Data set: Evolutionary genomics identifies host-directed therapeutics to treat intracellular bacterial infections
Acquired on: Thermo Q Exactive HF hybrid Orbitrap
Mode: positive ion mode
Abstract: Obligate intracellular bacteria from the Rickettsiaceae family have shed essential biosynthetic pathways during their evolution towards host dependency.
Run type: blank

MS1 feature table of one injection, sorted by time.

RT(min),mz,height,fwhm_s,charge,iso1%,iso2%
7.52,156.9543,1.3e5,3,-,-,-
7.52,214.0670,7.1e4,5,-,-,-
7.52,72.0808,3.1e5,2,-,-,-
7.52,214.0738,1.3e5,6,-,-,-
7.52,196.1555,8.6e4,6,-,-,-
7.54,107.9668,2.2e5,18,-,-,-
7.55,162.9070,1.5e5,25,-,-,-
7.55,69.0448,7.6e4,24,-,-,-
7.56,153.1274,2.1e5,4,-,-,-
7.56,149.1112,1.7e5,4,-,-,-
7.56,92.0977,1.2e5,4,-,-,-
7.56,280.9258,9.6e4,15,-,-,-
7.56,197.9806,7.0e4,5,-,-,-
7.56,134.1196,6.7e4,3,-,-,-
7.57,146.0924,9.2e5,4,1,5,-
7.58,72.0444,7.3e5,2,-,-,-
7.58,240.1057,1.6e5,3,-,-,-
7.59,263.0939,4.2e5,3,1,11,-
7.59,130.1590,2.4e5,65,-,-,-
7.59,285.0758,2.1e5,3,-,-,-
7.59,150.0851,1.4e5,3,-,-,-
7.59,109.0761,1.1e5,23,-,-,-
7.59,136.1121,9.9e4,56,-,-,-
7.59,90.0914,9.1e4,25,-,-,-
7.59,144.0847,8.5e4,4,-,-,-
7.59,127.0866,6.3e4,11,-,-,-
7.59,102.1277,5.3e5,18,-,-,-
7.59,83.0604,5.1e5,13,1,7,-
7.59,107.9668,2.4e5,6,-,-,-
7.59,126.0549,1.5e5,41,-,-,-
7.59,107.0896,1.4e5,18,-,-,-
7.59,326.2536,1.1e5,54,-,-,-
7.59,110.0601,9.2e4,23,-,-,-
7.59,194.0338,6.7e4,4,-,-,-
7.59,153.0658,6.4e4,6,-,-,-
7.60,142.9480,1.1e5,16,-,-,-
7.61,82.9449,1.3e5,22,-,-,-
7.62,80.9479,3.5e5,25,-,-,-
7.62,160.1080,2.0e5,3,-,-,-
7.62,196.1612,1.9e5,9,-,-,-
7.62,381.8693,1.9e5,18,-,-,-
7.62,331.8868,1.1e5,9,-,-,-
7.63,164.9300,9.9e4,5,-,-,-
7.63,197.1673,7.1e4,4,-,-,-
7.63,216.9227,4.3e5,3,-,-,-
7.63,218.9197,1.4e5,3,-,-,-
7.63,353.8688,7.5e4,3,-,-,-
7.63,107.0604,7.5e4,19,-,-,-
7.64,243.9418,1.6e5,3,-,-,-
7.64,352.8975,1.3e5,3,-,-,-
7.64,182.0898,1.2e5,3,-,-,-
7.64,198.9564,1.1e5,3,-,-,-
7.64,264.9284,9.1e4,3,-,-,-
7.64,330.0085,7.8e4,21,-,-,-
7.64,128.9535,7.7e4,3,-,-,-
7.64,242.9254,7.3e4,3,-,-,-
7.64,349.8919,7.2e4,3,-,-,-
7.65,86.0964,4.2e5,16,-,-,-
7.65,125.0710,2.0e5,50,-,-,-
7.65,118.1226,1.8e5,33,-,-,-
7.65,96.0444,1.7e5,151,-,-,-
7.65,95.0604,8.7e4,24,-,-,-
7.65,210.1701,8.4e4,19,-,-,-
7.66,420.8848,1.1e5,3,-,-,-
7.66,69.0448,1.0e5,13,-,-,-
7.66,214.0694,8.8e4,11,-,-,-
7.66,488.8724,8.2e4,11,-,-,-
7.66,442.0498,8.1e4,11,-,-,-
7.66,214.1492,7.8e4,3,-,-,-
7.66,234.0621,1.0e6,13,1,5,5
7.66,302.0496,6.1e5,12,1,9,6
7.66,383.0071,1.4e5,11,-,-,-
7.66,214.0738,1.1e5,4,-,-,-
7.66,128.0706,9.1e4,13,-,-,-
7.66,301.0434,8.6e4,4,-,-,-
7.66,196.1556,8.1e4,3,-,-,-
7.66,510.0375,8.1e4,4,-,-,-
7.67,438.0245,4.0e5,10,-,-,-
7.67,233.0561,1.1e5,6,-,-,-
7.68,165.1386,9.5e4,6,-,-,-
7.69,370.0370,5.5e5,11,-,-,-
7.69,672.4247,8.5e4,5,-,-,-
7.69,608.8763,7.0e4,10,-,-,-
7.69,506.0119,2.9e5,9,1,12,-
7.69,141.0657,7.7e4,3,-,-,-
7.70,122.0961,7.3e4,17,-,-,-
7.71,132.1019,7.7e5,3,-,-,-
7.71,80.1310,6.4e5,5,-,-,-
7.71,86.0964,4.5e5,16,-,-,-
7.71,105.0424,3.6e5,6,-,-,-
7.71,189.0920,2.6e5,10,-,-,-
7.71,709.9742,1.9e5,7,-,-,-
7.71,668.8697,1.0e5,5,-,-,-
7.71,173.0783,9.7e4,10,-,-,-
7.71,166.1283,8.9e4,9,-,-,-
7.71,196.2184,7.4e4,7,-,-,-
7.71,202.0984,6.9e4,9,-,-,-
7.71,199.1077,6.7e4,23,-,-,-
7.71,566.8886,1.0e6,6,1,9,4
7.71,770.8508,4.9e5,5,1,11,-
7.71,187.1132,3.9e5,6,1,11,-
7.71,236.0715,3.7e5,9,1,13,-
7.71,838.8382,3.6e5,5,1,14,-
7.71,140.0682,2.5e5,8,-,-,-
7.71,804.8444,1.5e5,3,-,-,-
7.71,736.8569,1.5e5,4,2,51,-
7.71,84.0808,1.2e5,34,-,-,-
7.71,872.8319,1.0e5,4,-,-,-
7.71,774.4055,9.9e4,5,-,-,-
7.71,777.9609,9.8e4,7,-,-,-
7.71,215.1255,9.5e4,8,-,-,-
7.71,164.1250,8.7e4,8,-,-,-
7.71,184.0944,6.3e4,4,-,-,-
7.72,702.8635,5.6e5,6,1,12,-
7.72,573.9992,2.4e5,9,-,-,-
7.72,641.9867,1.8e5,9,-,-,-
7.72,185.1145,1.4e5,8,-,-,-
7.72,224.1281,8.7e4,11,-,-,-
7.72,845.9484,8.5e4,7,-,-,-
7.72,196.1833,8.5e4,6,-,-,-
7.72,196.1546,8.4e4,10,-,-,-
7.72,139.0478,8.4e4,7,-,-,-
7.72,180.1024,7.7e4,8,-,-,-
7.73,634.8759,7.4e5,6,1,14,4
7.73,218.1514,1.9e5,9,-,-,-
7.73,808.3985,1.2e5,4,-,-,-
7.73,125.1302,1.2e5,9,-,-,-
7.73,197.1677,9.5e4,8,-,-,-
7.73,740.4114,7.0e4,5,-,-,-
7.73,236.1491,7.7e4,26,-,-,-
7.73,335.1253,7.4e4,8,-,-,-
7.74,706.4184,9.6e4,4,-,-,-
7.76,214.0350,7.7e4,4,-,-,-
7.77,88.0757,1.0e6,10,-,-,-
7.77,147.1207,1.2e5,5,-,-,-
7.77,196.2196,7.7e4,9,-,-,-
7.78,116.0706,6.2e5,34,-,-,-
7.78,80.1310,5.5e5,5,-,-,-
7.78,450.9946,1.1e5,11,-,-,-
7.78,518.9820,9.4e4,10,-,-,-
7.78,143.0815,9.2e4,12,-,-,-
7.79,95.0492,2.3e5,89,-,-,-
7.79,269.9571,9.0e4,6,-,-,-
7.79,241.0851,6.8e4,4,-,-,-
7.79,210.9777,6.8e4,7,-,-,-
7.80,61.0398,7.1e5,29,-,-,-
7.80,247.0325,1.9e5,5,-,-,-
7.80,306.0751,1.1e5,13,-,-,-
7.80,374.0623,7.2e4,13,-,-,-
7.80,184.0580,4.3e5,13,1,8,-
7.80,170.1002,3.3e5,7,-,-,-
7.80,179.0451,3.0e5,6,-,-,-
7.80,315.0198,1.9e5,13,-,-,-
7.80,178.0748,1.6e5,3,-,-,-
7.80,250.1776,9.0e4,8,-,-,-
7.80,172.0947,7.0e4,13,-,-,-
7.81,226.1856,1.3e5,2,-,-,-
7.82,155.0865,1.4e5,4,-,-,-
7.83,61.0398,6.5e5,3,-,-,-
7.83,133.9824,2.0e5,6,-,-,-
7.83,218.9197,9.9e4,6,-,-,-
7.83,184.8890,7.4e4,8,-,-,-
7.83,311.9287,7.4e4,5,-,-,-
7.83,379.9164,8.4e4,6,-,-,-
7.84,214.1463,1.4e5,13,-,-,-
7.84,284.9101,7.1e4,4,-,-,-
7.85,216.9226,3.4e5,6,-,-,-
7.85,243.9417,1.9e5,6,-,-,-
7.85,175.9542,8.3e4,7,-,-,-
7.85,164.9300,1.0e5,7,-,-,-
7.85,196.1555,9.7e4,5,-,-,-
7.85,82.9449,9.4e4,14,-,-,-
7.85,141.0658,9.0e4,36,-,-,-
7.85,327.0779,6.4e4,31,-,-,-
7.86,107.9668,3.9e5,42,-,-,-
7.86,197.1673,1.1e5,9,-,-,-
7.86,94.0651,7.3e4,4,-,-,-
7.86,304.8942,6.9e4,6,-,-,-
7.87,80.9479,2.5e5,17,-,-,-
7.87,162.9070,1.6e5,10,-,-,-
7.87,128.1070,8.9e4,19,-,-,-
7.87,214.0991,3.2e5,16,-,-,-
7.87,214.0737,1.8e5,20,-,-,-
7.87,214.0312,1.5e5,11,-,-,-
7.87,229.1547,8.2e4,6,-,-,-
7.88,214.1016,4.2e5,35,-,-,-
7.88,142.9964,7.0e4,18,-,-,-
7.89,222.0060,1.2e5,4,-,-,-
7.89,148.0968,1.7e5,4,-,-,-
7.89,87.0441,6.8e4,12,-,-,-
7.90,296.0664,1.1e5,2,-,-,-
7.91,61.0398,8.3e5,5,-,-,-
7.91,167.0897,2.8e5,3,-,-,-
7.91,284.9910,1.6e5,5,-,-,-
7.91,243.9879,1.3e5,4,-,-,-
7.91,98.9842,1.3e5,18,-,-,-
7.91,306.9730,1.3e5,5,-,-,-
7.91,308.0669,1.2e5,3,-,-,-
7.91,220.9979,9.0e4,5,-,-,-
7.91,310.9673,7.9e4,6,-,-,-
7.91,318.0484,7.8e4,3,-,-,-
7.91,242.9802,7.6e4,5,-,-,-
7.92,134.0812,2.0e5,43,-,-,-
7.92,420.3320,7.7e4,16,-,-,-
7.92,196.1557,1.1e5,10,-,-,-
7.92,214.1087,1.1e5,5,-,-,-
7.92,170.0964,8.2e4,17,-,-,-
7.92,196.1865,7.3e4,19,-,-,-
7.93,214.0800,4.5e5,18,-,-,-
7.93,77.0391,2.7e5,59,-,-,-
7.93,214.0703,1.6e5,12,-,-,-
7.94,127.0502,5.3e5,3,1,6,-
7.94,141.9586,7.5e4,14,-,-,-
7.94,204.0980,7.2e4,18,-,-,-
7.94,61.0398,8.9e5,3,-,-,-
7.94,145.0971,3.6e5,5,-,-,-
7.94,196.2213,8.4e4,13,-,-,-
7.94,344.0346,8.2e4,23,-,-,-
7.94,81.0448,6.8e4,5,-,-,-
7.95,236.9386,9.5e4,10,-,-,-
7.96,142.9481,1.7e5,9,-,-,-
7.96,64.0159,1.0e6,5,-,-,-
7.96,391.2841,1.3e5,49,-,-,-
7.96,196.1188,9.3e4,15,-,-,-
7.96,196.1832,8.8e4,15,-,-,-
7.96,194.0337,7.1e4,6,-,-,-
7.97,61.0398,9.0e5,2,-,-,-
7.97,132.1019,8.5e5,15,-,-,-
7.97,381.8692,9.1e4,8,-,-,-
7.97,247.1403,8.9e4,3,-,-,-
7.97,179.1278,8.1e4,15,-,-,-
7.98,304.9258,7.2e4,7,-,-,-
7.99,184.9855,1.1e5,11,-,-,-
7.99,368.0474,8.2e4,3,-,-,-
7.99,283.0697,8.9e5,3,1,7,-
7.99,88.0757,8.7e5,15,-,-,-
7.99,499.1865,1.8e5,3,-,-,-
7.99,144.0655,1.3e5,10,-,-,-
7.99,521.1688,1.2e5,2,-,-,-
7.99,277.9651,7.9e4,6,-,-,-
7.99,296.2066,6.9e4,31,-,-,-
7.99,420.3181,6.4e4,26,-,-,-
7.99,351.0572,6.3e4,3,-,-,-
8.00,360.1797,4.4e5,3,-,-,-
8.00,207.1501,3.1e5,3,1,22,-
8.00,477.2047,1.9e5,2,-,-,-
8.00,277.0616,1.7e5,3,-,-,-
8.00,302.1143,8.6e4,3,-,-,-
8.00,334.0285,6.8e4,3,-,-,-
8.00,388.0050,6.7e4,3,-,-,-
8.01,124.0394,7.3e4,13,-,-,-
8.01,150.0851,9.8e4,3,-,-,-
8.02,214.1487,1.3e5,14,-,-,-
8.02,214.0654,7.0e4,4,-,-,-
8.03,114.0914,6.5e5,32,-,-,-
8.04,137.0376,9.7e5,1,-,-,-
8.04,107.0896,1.0e5,13,-,-,-
8.05,197.1675,1.3e5,13,-,-,-
8.05,171.0764,7.5e4,7,-,-,-
8.06,132.0768,1.1e6,2,-,-,-
8.06,61.0398,1.1e6,11,-,-,-
8.06,144.0655,1.7e5,7,-,-,-
8.06,112.0506,1.2e5,5,-,-,-
8.06,136.0926,8.5e4,2,-,-,-
8.06,214.9804,2.1e5,9,-,-,-
8.06,161.0920,1.9e5,7,-,-,-
8.06,166.1233,1.3e5,2,-,-,-
8.06,200.1920,1.1e5,3,-,-,-
8.06,189.1232,8.2e4,2,-,-,-
8.07,137.0377,1.1e6,9,-,-,-
8.07,83.0604,7.0e5,30,-,-,-
8.07,227.1923,5.0e5,3,-,-,-
8.07,228.1958,2.9e5,6,-,-,-
8.07,193.1262,2.1e5,9,-,-,-
8.07,130.0863,2.0e5,72,-,-,-
8.07,224.1734,2.0e5,3,-,-,-
8.07,241.0598,1.6e5,5,-,-,-
8.07,171.0511,1.3e5,6,-,-,-
8.07,211.0965,1.3e5,21,-,-,-
8.07,142.1226,7.4e4,13,-,-,-
8.08,93.3266,1.8e5,5,-,-,-
8.08,92.8218,1.8e5,3,-,-,-
8.08,214.0326,1.5e5,17,-,-,-
8.08,217.1072,8.6e4,6,-,-,-
8.08,306.1560,1.1e6,3,1,14,-
8.08,422.1846,5.5e5,5,-,-,-
8.08,323.9711,1.8e5,7,-,-,-
8.08,234.0018,1.7e5,5,-,-,-
8.08,101.0598,1.3e5,46,-,-,-
8.08,89.0597,1.3e5,29,-,-,-
8.08,214.1458,1.3e5,4,-,-,-
8.08,253.1796,1.1e5,25,-,-,-
8.08,328.0115,1.0e5,8,-,-,-
8.08,99.0554,9.6e4,6,-,-,-
8.09,330.1182,7.8e5,6,-,-,-
8.09,91.0542,3.2e5,220,-,-,-
8.09,263.0418,1.3e5,7,-,-,-
8.09,256.0070,1.2e5,5,-,-,-
8.09,192.9986,1.1e5,8,-,-,-
8.09,164.0918,6.5e4,5,-,-,-
8.10,90.0550,8.9e5,12,-,-,-
8.10,277.1468,5.3e5,3,-,-,-
8.10,149.0598,1.6e5,8,-,-,-
8.10,128.0706,1.3e5,10,-,-,-
8.10,196.1186,9.5e4,11,-,-,-
8.10,405.2099,9.2e4,5,-,-,-
8.10,255.1648,2.6e5,3,-,-,-
8.10,306.0391,1.9e5,7,-,-,-
8.10,214.1055,1.5e5,5,-,-,-
8.10,200.9441,1.4e5,2,-,-,-
8.10,142.0040,1.3e5,18,-,-,-
8.10,245.0955,1.1e5,28,-,-,-
8.10,279.1589,1.1e5,33,-,-,-
8.10,236.0726,1.1e5,16,-,-,-
8.11,132.1019,8.8e5,7,-,-,-
8.11,86.0964,3.9e5,66,-,-,-
8.11,352.1002,3.2e5,5,-,-,-
8.11,196.1590,2.4e5,16,-,-,-
8.11,153.1141,1.7e5,5,-,-,-
8.11,234.0252,1.2e5,3,-,-,-
8.11,122.0965,1.1e5,7,-,-,-
8.11,164.9301,8.1e4,6,-,-,-
8.11,142.9964,7.1e4,27,-,-,-
8.12,255.9837,1.9e5,8,-,-,-
8.12,111.0553,1.5e5,89,-,-,-
8.12,181.9882,1.5e5,20,-,-,-
8.12,420.3182,7.6e4,6,-,-,-
8.13,112.0506,1.2e5,14,-,-,-
8.13,119.0815,8.4e4,9,-,-,-
8.13,169.0608,7.4e4,8,-,-,-
8.13,102.1278,7.2e5,14,-,-,-
8.13,152.0473,1.2e5,6,-,-,-
8.13,114.1278,6.4e4,26,-,-,-
8.13,565.5665,6.3e4,4,-,-,-
8.14,161.0921,2.0e5,3,-,-,-
8.14,201.0871,8.2e4,3,-,-,-
8.14,304.2481,6.7e4,2,-,-,-
8.15,60.0639,1.5e5,13,-,-,-
8.15,94.0775,1.1e6,2,-,-,-
8.15,132.1019,8.9e5,8,-,-,-
8.15,284.0571,8.6e4,4,-,-,-
8.15,124.0854,8.4e4,6,-,-,-
8.15,205.0252,7.4e4,3,-,-,-
8.16,196.2195,9.0e4,26,-,-,-
8.17,287.9784,8.5e4,5,-,-,-
8.18,235.1538,7.2e4,26,-,-,-
8.19,72.0808,4.3e5,100,-,-,-
8.19,129.1022,1.4e5,6,-,-,-
8.19,118.0612,1.3e5,3,-,-,-
8.19,127.1233,1.2e5,3,-,-,-
8.20,64.0159,9.0e5,3,-,-,-
8.20,88.0757,7.9e5,3,-,-,-
8.20,185.1003,5.7e5,3,1,8,7
8.20,207.0823,1.5e5,3,-,-,-
8.20,117.0910,6.5e4,17,-,-,-
8.22,129.0659,1.4e5,4,-,-,-
8.22,133.0910,1.2e5,2,-,-,-
8.22,200.1920,7.3e4,5,-,-,-
8.22,114.0914,6.8e5,5,-,-,-
8.22,136.0618,2.7e5,11,-,-,-
8.22,136.0216,1.2e5,48,-,-,-
8.22,216.9696,1.1e5,4,-,-,-
8.23,61.0399,8.8e5,2,-,-,-
8.24,191.1278,8.7e4,36,-,-,-
8.24,158.1539,6.9e4,23,-,-,-
8.24,88.0757,8.1e5,2,-,-,-
8.24,138.0913,1.5e5,33,-,-,-
8.24,167.1297,1.4e5,2,-,-,-
8.24,250.1777,1.1e5,6,-,-,-
8.24,148.6567,8.1e4,4,-,-,-
8.24,211.1552,6.7e4,4,-,-,-
8.25,214.0293,1.1e5,9,-,-,-
8.26,61.0398,1.1e6,3,-,-,-
8.26,120.0655,7.3e5,3,1,4,-
8.26,195.0798,6.4e5,3,-,-,-
8.26,217.0616,4.1e5,2,-,-,-
8.26,102.0550,1.6e5,7,-,-,-
8.26,164.0294,1.2e5,4,-,-,-
8.26,239.0435,7.0e4,2,-,-,-
8.26,64.0159,8.2e5,3,-,-,-
8.26,209.1514,5.8e5,3,-,-,-
8.26,203.1139,1.7e5,3,-,-,-
8.27,146.9804,7.7e5,2,-,-,-
8.27,120.1019,5.3e5,2,-,-,-
8.27,239.1491,3.2e5,2,-,-,-
8.27,190.9792,1.8e5,4,-,-,-
8.27,256.1755,1.7e5,2,-,-,-
8.28,184.9491,3.4e5,3,-,-,-
8.28,206.9308,8.3e4,2,-,-,-
8.29,141.9586,1.2e5,21,-,-,-
8.29,88.0757,8.8e5,3,-,-,-
8.29,112.0869,2.3e5,4,-,-,-
8.30,61.0398,1.1e6,5,-,-,-
8.30,155.0866,3.3e5,3,-,-,-
8.30,184.0716,1.3e5,4,-,-,-
8.30,194.1024,6.9e4,6,-,-,-
8.31,196.1557,1.1e5,11,-,-,-
8.31,95.0604,8.7e4,7,-,-,-
8.31,277.9100,3.0e5,25,1,11,-
8.31,114.0550,9.0e4,33,-,-,-
